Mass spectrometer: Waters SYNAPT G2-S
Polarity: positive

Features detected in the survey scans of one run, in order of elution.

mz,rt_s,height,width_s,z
315.180,573,6.5e2,61,-
258.822,573,4.4e2,56,-
331.205,573,3.5e2,81,-
305.155,573,3.3e2,49,-
761.566,573,3.1e2,43,-
665.298,573,2.9e2,25,-
174.128,578,1.0e3,248,-
487.359,578,1.0e3,41,-
187.126,578,1.0e3,152,-
413.289,578,1.0e3,20,-
377.325,578,1.0e3,20,-
136.022,578,6.1e2,156,-
241.177,578,4.1e2,84,-
158.155,578,4.0e2,56,-
346.788,578,3.8e2,84,-
251.126,578,3.2e2,28,-
515.355,578,2.6e2,16,-
462.688,578,2.5e2,45,-
299.182,578,2.1e2,64,-
114.066,581,1.2e3,96,-
252.877,581,1.1e3,79,-
315.177,581,9.7e2,96,-
284.295,581,9.1e2,25,-
471.328,581,6.2e2,21,-
185.889,581,5.7e2,84,-
232.811,581,5.6e2,72,-
149.083,581,5.4e2,84,-
488.782,581,4.7e2,28,-
224.030,581,4.5e2,124,-
136.048,581,4.1e2,76,-
160.097,581,4.0e2,89,-
100.076,581,2.4e2,53,-
216.837,586,1.5e3,48,-
609.360,586,1.1e3,33,-
352.801,586,7.4e2,28,-
385.270,586,6.1e2,23,-
174.082,586,6.0e2,238,-
137.071,586,5.3e2,89,-
610.183,586,4.8e2,40,-
181.096,586,4.8e2,56,-
556.769,586,4.1e2,25,-
388.850,586,3.3e2,87,-
259.094,586,2.7e2,89,-
608.786,586,2.7e2,16,-
282.222,589,1.5e3,56,-
250.178,589,1.1e3,25,-
336.840,589,9.1e2,48,-
220.113,589,7.4e2,64,-
350.253,589,5.0e2,96,-
280.097,589,4.7e2,53,-
352.807,589,4.6e2,28,-
313.162,589,4.1e2,89,-
302.079,589,3.5e2,89,-
308.206,589,3.1e2,71,-
199.095,589,2.8e2,61,-
218.837,589,2.6e2,44,-
444.244,589,2.6e2,23,-
320.864,594,7.6e2,76,-
300.788,594,6.2e2,73,-
429.296,594,4.8e2,23,-
427.208,594,4.3e2,36,-
421.147,594,3.7e2,144,-
378.735,594,3.6e2,56,-
382.317,594,3.3e2,44,-
540.798,594,3.2e2,89,-
443.183,594,3.0e2,28,-
258.138,594,2.7e2,61,-
577.245,594,2.6e2,89,-
230.248,598,1.1e3,159,-
361.147,598,1.1e3,251,-
284.825,598,4.5e2,89,-
274.172,598,4.1e2,43,-
153.066,598,3.8e2,137,-
201.111,598,3.7e2,35,-
133.076,598,3.6e2,120,-
147.092,598,3.5e2,97,-
303.105,598,3.5e2,64,-
229.156,598,3.3e2,64,-
132.081,598,2.9e2,51,-
188.118,598,2.8e2,92,-
164.107,598,2.1e2,43,-
166.084,601,1.0e3,77,-
268.850,601,9.5e2,79,-
289.125,601,8.5e2,41,-
162.103,601,8.1e2,187,-
377.210,601,7.1e2,23,-
368.775,601,6.4e2,48,-
239.091,601,5.7e2,84,-
304.300,601,4.6e2,116,-
104.071,601,4.3e2,88,-
489.195,601,3.4e2,76,-
401.141,601,3.0e2,59,-
395.239,601,2.7e2,40,-
155.155,601,2.4e2,48,-
273.095,606,1.7e3,156,-
201.073,606,1.5e3,73,-
301.075,606,1.5e3,168,-
179.064,606,1.3e3,248,-
245.100,606,1.2e3,243,-
215.089,606,8.2e2,28,-
152.118,606,7.1e2,51,-
187.093,606,6.0e2,99,-
333.151,606,5.4e2,92,-
162.113,606,4.2e2,69,-
157.084,606,3.9e2,144,-
504.750,606,3.6e2,40,-
277.105,606,3.3e2,92,-
273.130,606,3.2e2,23,-
257.099,606,3.2e2,69,-
130.159,606,2.4e2,61,-
358.369,606,2.2e2,64,-
284.294,609,1.6e3,16,-
171.100,609,1.5e3,244,-
257.136,609,1.3e3,256,-
375.214,609,1.2e3,168,-
213.146,609,1.0e3,104,-
336.837,609,8.9e2,68,-
231.121,609,5.0e2,125,-
255.120,609,4.9e2,84,-
343.132,609,4.8e2,25,-
385.234,609,4.7e2,25,-
227.126,609,4.5e2,164,-
229.068,609,4.3e2,164,-
404.825,609,3.9e2,79,-
327.250,609,3.3e2,48,-
165.048,609,3.3e2,92,-
287.146,609,3.0e2,31,-
175.124,609,2.5e2,28,-
284.332,609,2.5e2,53,-
299.146,609,2.4e2,48,-
592.813,609,2.2e2,20,-
719.523,609,2.0e2,28,-
495.337,614,1.5e3,20,-
243.120,614,9.2e2,243,-
195.123,614,4.9e2,72,-
294.939,614,3.7e2,61,-
138.092,614,3.5e2,148,-
180.102,614,3.1e2,56,-
163.087,614,2.8e2,28,-
150.092,614,2.4e2,63,-
362.150,614,2.2e2,75,-
366.140,617,5.6e2,67,-
114.092,617,4.1e2,112,-
457.272,617,3.9e2,28,-
293.173,617,3.4e2,28,-
624.758,617,3.2e2,40,-
156.081,617,2.6e2,48,-
145.955,617,2.3e2,51,-
250.868,617,2.1e2,67,-
845.698,622,3.8e2,79,-
135.092,622,3.7e2,168,-
244.924,622,3.4e2,28,-
488.785,622,3.0e2,23,-
217.132,622,2.5e2,40,-
718.828,622,2.5e2,43,-
201.110,625,5.4e2,24,-
355.286,625,5.2e2,28,-
436.859,625,4.7e2,89,-
368.868,625,4.1e2,61,-
194.130,625,3.3e2,76,-
289.068,625,2.7e2,61,-
612.181,625,2.3e2,36,-
175.098,625,2.2e2,71,-
164.082,625,1.7e2,28,-
472.812,629,4.0e2,84,-
530.840,629,3.0e2,72,-
361.241,629,2.5e2,20,-
572.834,629,2.1e2,20,-
123.101,629,2.1e2,39,-
533.220,634,3.3e2,84,-
202.861,634,2.4e2,20,-
399.247,634,2.3e2,24,-
441.354,637,1.2e3,24,-
271.188,637,9.0e2,128,-
311.258,637,7.5e2,28,-
221.116,637,3.4e2,165,-
200.120,637,1.8e2,33,-
279.093,642,1.7e3,246,-
301.162,642,8.9e2,143,-
405.172,642,8.3e2,89,-
421.230,642,5.1e2,39,-
126.078,642,4.3e2,103,-
148.113,642,3.1e2,215,-
262.114,642,2.8e2,64,-
231.253,642,2.4e2,28,-
191.118,642,2.3e2,56,-
217.145,642,2.3e2,48,-
182.191,642,2.2e2,48,-
261.131,645,1.0e3,263,-
216.923,645,6.0e2,156,-
167.118,645,4.5e2,39,-
232.170,645,4.0e2,64,-
184.112,645,3.3e2,103,-
190.110,645,3.1e2,75,-
178.159,645,3.1e2,48,-
235.131,645,2.6e2,28,-
241.104,645,1.9e2,28,-
373.220,650,4.1e2,108,-
166.109,650,3.6e2,128,-
165.139,650,3.0e2,31,-
